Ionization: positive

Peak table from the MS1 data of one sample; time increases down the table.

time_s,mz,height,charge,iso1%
1033,696.481,3.9e1,-,-
1033,626.551,1.4e2,-,-
1033,462.394,1.3e2,-,-
1033,459.346,1.2e2,-,-
1033,461.370,1.2e2,-,-
1033,443.327,1.2e2,-,-
1033,569.451,1.1e2,-,-
1033,467.423,1.0e2,-,-
1033,736.528,7.9e1,-,-
1033,500.404,7.9e1,-,-
1033,725.583,6.5e1,-,-
1033,666.554,5.4e1,-,-
1033,371.263,5.1e1,-,-
1033,686.425,4.9e1,-,-
1033,500.511,4.6e1,-,-
1034,495.445,1.5e2,-,-
1034,690.650,1.3e2,-,-
1034,583.580,1.2e2,-,-
1034,502.421,1.2e2,-,-
1034,540.436,9.1e1,-,-
1034,679.662,8.1e1,-,-
1034,717.530,5.4e1,-,-
1034,431.322,5.0e1,-,-
1034,760.211,4.0e1,-,-
1034,617.558,1.4e2,-,-
1034,654.567,1.4e2,-,-
1034,637.619,1.2e2,-,-
1034,671.573,1.2e2,-,-
1034,599.507,1.2e2,-,-
1034,744.565,9.2e1,-,-
1034,540.423,7.6e1,-,-
1034,525.389,4.7e1,-,-
1035,627.539,1.2e2,-,-
1035,484.480,9.8e1,-,-
1035,394.338,9.5e1,-,-
1035,380.320,9.5e1,-,-
1035,411.352,7.8e1,-,-
1035,402.293,5.1e1,-,-
1035,826.668,3.9e1,-,-
1035,525.504,1.4e2,-,-
